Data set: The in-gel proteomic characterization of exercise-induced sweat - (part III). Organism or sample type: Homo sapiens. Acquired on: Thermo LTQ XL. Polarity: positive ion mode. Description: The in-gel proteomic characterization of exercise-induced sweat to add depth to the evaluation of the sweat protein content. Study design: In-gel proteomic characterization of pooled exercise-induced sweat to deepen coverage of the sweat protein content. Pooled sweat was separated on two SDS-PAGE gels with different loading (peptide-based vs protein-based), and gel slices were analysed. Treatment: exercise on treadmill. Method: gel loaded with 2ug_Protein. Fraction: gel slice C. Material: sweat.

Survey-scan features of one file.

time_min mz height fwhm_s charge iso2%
5.68 358.889 6.7e2 59 - -
5.93 387.907 4.3e2 32 - -
5.98 388.894 4.8e2 25 - -
6.03 654.143 5.8e2 32 - -
6.14 394.301 5.7e2 16 - -
6.20 352.872 9.3e2 10 - -
6.20 371.944 7.1e2 59 - -
6.23 367.993 5.1e2 73 - -
6.26 492.051 6.3e2 98 - -
6.28 760.220 6.4e2 29 - -
6.28 755.247 5.5e2 33 - -
6.28 682.830 4.0e2 24 - -
6.51 402.981 6.0e2 55 - -
6.67 436.879 7.5e2 41 - -
6.67 1038.270 7.0e2 48 - -
6.67 611.184 6.4e2 19 - -
6.67 363.022 5.8e2 44 - -
6.72 355.054 1.1e3 30 - -
6.72 402.963 5.8e2 27 - -
6.72 375.093 5.8e2 80 - -
6.83 429.894 4.8e2 41 - -
6.94 366.139 2.2e3 25 - -
6.94 727.163 6.6e2 77 - -
6.94 549.022 6.3e2 77 - -
7.08 360.149 6.5e2 26 - -
7.08 369.373 5.0e2 36 - -
7.17 669.173 8.2e2 33 - -
7.17 409.440 5.0e2 34 - -
7.24 406.132 3.2e3 30 1 -
7.24 413.363 5.9e2 77 - -
7.27 366.175 2.3e3 21 - -
7.27 452.880 1.7e3 25 - -
7.27 376.899 8.4e2 21 - -
7.27 404.116 6.2e2 14 - -
7.38 388.121 3.4e3 17 - -
7.38 413.266 3.0e3 115 1 -
7.45 393.297 6.5e3 35 1 -
7.48 365.105 6.5e3 27 - -
7.48 431.295 9.6e2 21 - -
7.48 685.203 9.2e2 21 - -
